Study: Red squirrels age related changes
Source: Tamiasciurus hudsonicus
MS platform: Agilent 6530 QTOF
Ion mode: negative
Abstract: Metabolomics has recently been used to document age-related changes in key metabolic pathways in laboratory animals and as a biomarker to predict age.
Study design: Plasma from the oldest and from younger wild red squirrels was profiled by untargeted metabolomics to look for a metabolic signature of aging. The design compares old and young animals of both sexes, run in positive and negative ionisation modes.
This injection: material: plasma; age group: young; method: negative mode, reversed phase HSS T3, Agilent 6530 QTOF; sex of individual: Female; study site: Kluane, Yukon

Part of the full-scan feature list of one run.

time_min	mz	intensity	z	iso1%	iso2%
22.58	467.339	3.9e3	-	-	-
22.58	914.617	3.7e3	1	71	36
22.58	457.283	3.2e3	1	30	-
22.58	659.369	3.0e3	-	-	-
22.58	696.369	2.6e3	1	64	-
22.58	647.350	2.4e3	1	58	105
22.59	657.367	6.7e3	-	-	-
22.59	868.570	6.7e3	1	48	16
22.59	450.172	6.0e3	1	41	14
22.59	464.152	2.6e3	1	47	-
22.60	297.244	5.8e3	1	29	-
22.60	640.296	4.9e3	1	47	-
22.60	985.664	2.3e3	1	77	-
22.61	834.533	1.1e4	1	48	20
22.61	580.364	8.6e3	1	35	-
22.61	654.311	6.8e3	-	-	-
22.61	658.386	3.3e3	-	-	-
22.61	627.337	1.8e3	-	-	-
22.62	626.324	5.1e3	-	-	-
22.62	704.341	4.4e3	-	-	-
22.62	974.705	3.3e3	1	60	-
22.62	548.297	2.8e3	-	-	-
22.62	628.321	2.1e3	-	-	-
22.62	694.311	1.6e3	-	-	-
22.63	776.580	4.5e3	1	52	-
22.63	426.171	3.7e3	-	-	-
22.63	936.669	3.6e3	1	72	-
22.63	634.387	2.8e3	1	66	-
22.63	473.323	2.7e3	1	35	-
22.63	745.580	2.6e3	1	57	-
22.63	759.594	2.2e3	-	-	-
22.63	440.151	1.7e3	-	-	-
22.63	313.170	8.0e3	1	17	-
22.63	393.296	6.1e3	1	23	-
22.63	593.274	4.0e3	1	36	-
22.63	299.227	3.6e3	-	-	-
22.63	760.587	3.0e3	1	49	-
22.63	382.146	2.5e3	-	-	-
22.63	987.674	2.0e3	1	72	-
22.63	844.560	1.6e3	1	58	-
22.64	321.203	8.4e3	1	23	-
22.64	620.357	6.2e3	-	-	-
22.64	599.506	4.7e3	1	48	-
22.64	585.491	3.6e3	1	42	-
22.64	401.148	3.6e3	1	24	48
22.64	325.185	3.5e3	1	29	-
22.64	353.143	3.0e3	1	34	-
22.64	610.333	2.0e3	-	-	-
22.64	819.536	1.7e3	-	-	-
22.64	545.337	1.7e3	-	-	-
22.64	624.303	1.7e3	-	-	-
22.65	464.315	1.0e4	-	-	-
22.65	367.247	9.6e3	1	25	-
22.65	381.260	9.4e3	1	29	40
22.65	331.228	5.3e3	1	25	-
22.65	461.325	2.5e3	-	-	-
22.65	359.177	2.3e3	-	-	-
22.66	353.303	2.0e3	-	-	-
22.66	730.406	1.9e3	1	72	-
22.66	489.355	1.8e3	-	-	-
22.66	487.332	1.6e3	-	-	-
22.67	401.291	4.3e3	-	-	-
22.67	474.176	3.0e3	-	-	-
22.67	962.641	2.9e3	-	-	-
22.67	373.311	2.8e3	-	-	-
22.67	892.572	2.7e3	-	-	-
22.67	491.362	2.0e3	-	-	-
22.67	488.151	1.8e3	1	36	-
22.68	657.510	2.2e3	-	-	-
22.68	285.244	2.0e3	-	-	-
22.68	437.327	1.0e4	1	31	-
22.68	355.285	5.1e3	-	-	-
22.68	450.304	1.9e3	-	-	-
22.69	439.341	9.3e3	1	26	-
22.70	605.442	2.6e3	1	40	-
22.70	607.455	2.5e3	1	44	-
22.70	255.232	2.1e3	-	-	-
22.70	491.354	1.7e3	-	-	-
22.71	508.342	8.5e3	1	30	9
22.71	548.299	3.5e3	1	35	-
22.71	587.502	3.3e3	1	45	-
22.71	309.204	2.4e3	-	-	-
22.71	287.224	2.4e3	-	-	-
22.71	414.172	2.0e3	-	-	-
22.71	573.492	1.9e3	-	-	-
22.71	765.567	1.7e3	-	-	-
22.72	415.321	2.0e3	-	-	-
22.73	659.507	5.5e3	1	54	-
22.73	992.644	3.8e3	-	-	-
22.73	673.519	3.3e3	1	46	-
22.73	626.324	3.1e3	-	-	-
22.73	994.648	1.9e3	-	-	-
22.73	638.360	1.6e3	-	-	-
22.73	395.223	1.1e4	1	27	-
22.73	734.423	7.3e3	1	61	-
22.73	967.634	6.5e3	-	-	-
22.73	476.187	5.6e3	1	41	-
22.73	691.403	4.9e3	-	-	-
22.73	894.588	4.8e3	-	-	-
22.73	299.259	3.8e3	-	-	-
22.73	283.247	2.5e3	-	-	-
22.73	956.688	2.2e3	-	-	-
22.73	550.349	2.1e3	-	-	-
22.74	361.196	1.0e4	1	27	-
22.74	403.158	8.6e3	1	39	-
22.74	943.637	8.0e3	1	88	87
22.74	422.134	7.1e3	1	27	-
22.74	870.585	7.0e3	1	52	18
22.74	650.518	5.6e3	-	-	-
22.74	483.305	5.4e3	1	32	-
22.74	385.193	2.0e3	-	-	-
22.74	725.408	1.9e3	-	-	-
22.74	490.166	1.7e3	-	-	-
22.74	938.583	1.6e3	-	-	-
22.75	921.646	7.0e3	1	55	-
22.75	673.439	5.7e3	1	50	-
22.75	394.268	5.0e3	-	-	-
22.75	852.608	4.0e3	-	-	-
22.75	685.405	3.4e3	-	-	-
22.75	439.208	3.2e3	-	-	-
22.75	907.676	2.8e3	1	74	-
22.75	275.169	2.8e3	-	-	-
22.75	463.337	2.7e3	-	-	-
22.75	741.511	2.4e3	-	-	-
22.75	452.335	2.2e3	-	-	-
22.75	623.450	2.1e3	-	-	-
22.75	589.451	2.0e3	-	-	-
22.75	407.314	2.0e3	-	-	-
22.75	901.650	1.7e3	-	-	-
22.76	506.325	1.2e4	-	-	-
22.76	453.351	1.1e4	1	30	-
22.76	436.125	7.5e3	-	-	-
22.76	829.615	7.3e3	-	-	-
22.76	661.401	7.2e3	-	-	-
22.76	466.166	6.4e3	1	42	-
22.76	700.400	6.2e3	1	58	25
22.76	459.295	6.0e3	1	34	-
22.76	191.860	5.8e3	-	-	-
22.76	193.857	5.8e3	-	-	-
22.76	421.331	5.6e3	-	-	-
22.76	438.125	5.5e3	-	-	-
22.76	215.033	5.5e3	-	-	-
22.76	877.659	4.3e3	1	62	-
22.76	323.179	4.0e3	-	-	-
22.76	663.401	4.0e3	1	64	40
22.76	396.141	3.9e3	-	-	-
22.76	179.056	3.9e3	-	-	-
22.76	662.393	3.8e3	-	-	-
22.76	740.522	3.7e3	-	-	-
22.76	456.139	3.6e3	-	-	-
22.76	353.201	3.4e3	-	-	-
22.76	441.310	3.4e3	-	-	-
22.76	117.928	3.4e3	-	-	-
22.76	507.335	3.4e3	-	-	-
22.76	293.180	3.3e3	-	-	-
22.76	397.228	3.3e3	-	-	-
22.76	910.620	3.0e3	1	69	-
22.76	491.345	2.5e3	-	-	-
22.76	557.385	2.5e3	-	-	-
22.76	195.852	2.3e3	-	-	-
22.76	863.558	2.3e3	-	-	-
22.76	725.574	2.2e3	1	54	-
22.76	589.445	2.0e3	-	-	-
22.76	475.321	1.9e3	-	-	-
22.76	681.389	1.9e3	-	-	-
22.76	477.325	1.8e3	-	-	-
22.76	217.032	1.6e3	-	-	-
22.76	446.143	1.6e3	-	-	-
22.76	684.421	1.6e3	-	-	-
22.77	415.209	1.1e4	1	23	-
22.77	443.317	8.1e3	1	35	-
22.77	423.231	7.5e3	-	-	-
22.77	883.677	6.5e3	1	64	-
22.77	153.868	4.2e3	-	-	-
22.77	444.070	3.9e3	-	-	-
22.77	659.399	3.9e3	1	40	-
22.77	584.355	3.3e3	1	44	49
22.77	640.409	3.1e3	1	61	-
22.77	951.663	3.0e3	-	-	-
22.77	155.866	2.7e3	-	-	-
22.77	750.404	2.6e3	-	-	-
22.77	424.229	2.5e3	-	-	-
22.77	445.208	2.3e3	-	-	-
22.77	936.636	2.2e3	1	61	-
22.77	195.809	2.1e3	-	-	-
22.77	444.151	2.0e3	-	-	-
22.77	131.047	2.0e3	-	-	-
22.77	963.622	2.0e3	1	90	77
22.77	680.389	1.9e3	-	-	-
22.77	132.867	1.8e3	-	-	-
22.77	443.151	1.7e3	-	-	-
22.77	312.326	1.6e3	-	-	-
22.77	458.140	1.6e3	-	-	-
22.78	658.392	5.1e3	-	-	-
22.78	405.172	3.8e3	-	-	-
22.78	694.427	3.7e3	1	70	37
22.78	717.432	3.4e3	1	67	-
22.78	639.419	3.0e3	-	-	-
22.78	414.129	2.3e3	-	-	-
22.78	399.323	2.1e3	-	-	-
22.78	502.176	1.9e3	-	-	-
22.78	450.173	1.8e3	-	-	-
22.78	676.398	1.8e3	1	69	63
22.78	492.113	1.8e3	-	-	-
22.78	506.142	1.6e3	-	-	-
22.78	425.157	1.6e3	-	-	-
22.78	694.432	3.5e3	-	-	-
22.78	708.441	3.1e3	-	-	-
22.78	433.172	2.6e3	-	-	-
22.78	707.406	1.6e3	-	-	-
22.79	601.448	2.1e3	-	-	-
22.79	483.196	2.0e3	-	-	-
22.79	394.182	1.8e3	-	-	-
22.80	816.611	3.9e3	1	59	-
22.80	651.383	3.3e3	-	-	-
22.80	367.159	3.1e3	-	-	-
22.80	630.401	2.4e3	-	-	-
22.80	483.331	2.2e3	-	-	-
22.80	653.381	2.1e3	-	-	-
22.80	614.511	1.7e3	-	-	-
22.80	631.415	1.7e3	-	-	-
22.80	454.363	1.6e3	-	-	-
22.80	570.454	1.6e3	-	-	-
22.81	674.424	3.7e3	1	60	-
22.81	408.161	3.7e3	-	-	-
22.81	335.221	3.3e3	-	-	-
22.81	599.506	1.9e3	-	-	-
22.81	477.181	1.6e3	-	-	-
22.82	427.165	5.0e3	-	-	-
22.82	355.321	4.6e3	1	22	-
22.82	591.461	3.1e3	1	44	-
22.82	417.138	3.0e3	-	-	-
22.83	552.368	8.2e3	1	32	-
22.83	419.137	2.1e3	1	31	-
22.83	542.341	1.7e3	-	-	-
22.83	532.304	3.7e3	-	-	-
22.83	522.274	1.9e3	-	-	-
22.83	535.298	1.6e3	-	-	-
22.84	650.369	7.6e3	-	-	-
22.84	299.259	6.4e3	1	19	-
22.84	494.326	4.9e3	-	-	-
22.84	982.710	2.8e3	-	-	-
22.84	508.273	2.6e3	-	-	-
22.84	668.322	2.1e3	-	-	-
22.84	495.336	1.8e3	-	-	-
22.85	353.306	2.4e3	-	-	-
22.86	618.402	1.9e3	-	-	-
22.87	613.402	5.4e3	1	36	41
22.87	792.609	2.8e3	-	-	-
22.87	370.181	1.8e3	-	-	-
22.88	391.208	1.1e4	1	23	-
22.88	369.241	1.0e4	1	23	-
22.88	652.405	5.8e3	1	66	-
22.88	764.615	5.5e3	-	-	-
22.88	823.631	5.2e3	1	50	53
22.88	610.395	5.1e3	1	61	28
22.88	534.321	4.9e3	-	-	-
22.88	811.676	4.7e3	1	51	-
22.88	442.168	4.4e3	-	-	-
22.88	385.189	4.1e3	-	-	-
22.88	663.412	3.8e3	-	-	-
22.88	849.656	3.2e3	-	-	-
22.88	481.328	2.8e3	-	-	-
22.88	685.444	2.7e3	-	-	-
22.88	592.417	2.7e3	-	-	-
22.88	805.659	2.6e3	-	-	-
22.88	628.398	2.5e3	-	-	-
22.88	544.354	2.4e3	-	-	-
22.88	390.128	2.2e3	-	-	-
22.88	409.329	2.1e3	-	-	-
22.88	443.166	2.0e3	-	-	-
22.88	832.601	1.9e3	-	-	-
22.88	778.585	1.7e3	-	-	-
22.88	583.469	9.8e3	1	39	-
22.88	416.078	7.9e3	-	-	-
22.88	418.073	7.3e3	1	19	30
22.88	418.157	6.8e3	1	32	41
22.88	644.411	6.8e3	1	59	-
22.88	661.521	5.8e3	-	-	-
22.88	412.125	5.5e3	-	-	-
22.88	424.149	5.2e3	-	-	-
22.88	688.436	4.9e3	1	61	25
22.88	862.570	4.9e3	-	-	-
22.88	191.860	4.8e3	-	-	-
22.88	432.140	4.8e3	-	-	-
22.88	363.208	4.6e3	-	-	-
22.88	193.857	4.5e3	-	-	-
22.88	400.159	4.5e3	-	-	-
22.88	215.033	4.3e3	-	-	-
22.88	873.644	4.1e3	1	60	-
22.88	414.123	4.0e3	-	-	-
22.88	372.143	4.0e3	1	27	-
22.88	676.532	3.3e3	-	-	-
22.88	652.536	3.2e3	-	-	-
22.88	726.407	3.1e3	-	-	-
22.88	591.446	3.0e3	-	-	-
22.88	879.664	2.9e3	1	68	-
22.88	153.868	2.8e3	-	-	-
22.88	838.631	2.7e3	-	-	-
22.88	898.661	2.5e3	1	72	-
22.88	353.183	2.4e3	-	-	-
22.88	449.162	2.3e3	-	-	-
22.88	431.197	2.2e3	-	-	-
22.88	401.162	2.1e3	-	-	-
22.88	469.337	2.1e3	-	-	-
22.88	706.411	2.0e3	-	-	-
22.88	891.620	1.9e3	1	59	68
22.88	504.175	1.9e3	-	-	-
22.88	478.201	1.7e3	-	-	-
22.88	660.409	1.7e3	-	-	-
22.88	720.433	1.7e3	-	-	-
22.88	506.144	1.7e3	-	-	-
22.88	422.151	1.6e3	-	-	-
22.89	387.207	1.2e4	1	25	31
22.89	429.181	1.0e4	-	-	-
22.89	668.412	9.1e3	-	-	-
22.89	669.423	8.2e3	1	67	-
22.89	712.436	7.2e3	1	62	-
22.89	448.149	6.8e3	-	-	-
22.89	657.485	6.5e3	-	-	-
22.89	608.471	6.3e3	1	51	-
22.89	435.337	4.1e3	-	-	-
22.89	502.193	3.5e3	1	44	-
22.89	465.219	3.0e3	-	-	-
22.89	743.445	2.7e3	1	61	-
22.89	718.428	2.7e3	-	-	-
22.89	742.434	2.6e3	-	-	-
22.89	727.402	2.6e3	-	-	-
22.89	947.659	2.5e3	1	81	-
22.89	922.664	2.3e3	1	90	-
22.89	897.645	2.2e3	-	-	-
22.89	728.394	1.9e3	1	68	-
22.89	483.183	1.8e3	-	-	-
22.89	642.405	1.7e3	-	-	-
22.90	684.440	4.3e3	-	-	-
22.90	459.195	3.0e3	-	-	-
22.90	455.191	1.7e3	-	-	-
22.90	758.447	1.7e3	-	-	-
22.91	405.171	4.4e3	-	-	-
22.91	383.106	2.0e3	-	-	-
22.92	403.163	5.2e3	1	25	-
22.93	586.370	1.7e3	-	-	-
22.93	620.416	3.4e3	-	-	-
22.93	714.439	2.2e3	-	-	-
22.94	711.452	3.8e3	-	-	-
22.94	409.122	2.9e3	-	-	-
22.95	595.344	6.9e3	-	-	-
22.95	407.195	6.3e3	1	28	-
22.95	426.172	5.4e3	1	44	-
22.95	643.445	4.7e3	-	-	-
22.95	644.440	4.1e3	-	-	-
22.95	645.441	3.3e3	-	-	-
22.95	583.453	2.2e3	-	-	-
22.95	475.185	1.8e3	1	39	-
22.95	448.168	1.6e3	-	-	-
22.95	950.673	1.6e3	-	-	-
22.96	473.363	1.1e4	1	32	-
22.96	337.154	9.8e3	1	17	-
22.96	134.894	8.8e3	1	14	-
22.96	662.424	8.2e3	-	-	-
22.96	704.431	8.0e3	1	59	24
22.96	957.710	7.8e3	1	61	-
22.96	215.032	7.5e3	-	-	-
22.96	471.347	7.0e3	1	38	-
22.96	721.461	6.8e3	1	52	-
22.96	613.520	6.8e3	1	47	-
22.96	740.523	6.5e3	1	53	-
22.96	883.707	6.4e3	1	63	-
22.96	591.462	6.3e3	1	42	-
22.96	461.315	6.2e3	-	-	-
22.96	663.426	6.0e3	-	-	-
22.96	951.692	5.8e3	1	52	27
22.96	458.154	5.5e3	-	-	-
22.96	589.446	5.4e3	1	39	-
22.96	384.259	4.6e3	-	-	-
22.96	435.347	4.5e3	1	30	-
22.96	857.519	4.2e3	1	53	-
22.96	411.345	4.2e3	1	35	-
22.96	355.266	4.1e3	-	-	-
22.96	117.929	3.9e3	-	-	-
22.96	423.346	3.9e3	1	34	-
22.96	441.253	3.8e3	-	-	-
22.96	609.476	3.7e3	-	-	-
22.96	321.220	3.5e3	-	-	-
22.96	715.443	3.5e3	1	44	24
22.96	118.926	3.1e3	-	-	-
22.96	305.179	3.0e3	-	-	-
22.96	727.609	2.7e3	1	69	-
22.96	460.151	2.7e3	-	-	-
22.96	940.680	2.6e3	1	77	43
22.96	217.031	2.3e3	-	-	-
22.96	688.456	2.3e3	1	66	-
22.96	676.462	2.3e3	-	-	-
22.96	804.612	2.2e3	-	-	-
22.96	685.417	2.2e3	-	-	-
22.96	397.328	2.1e3	-	-	-
22.96	275.168	2.1e3	-	-	-
22.96	353.203	2.1e3	-	-	-
22.96	380.171	2.0e3	-	-	-
22.96	810.427	1.9e3	1	47	-
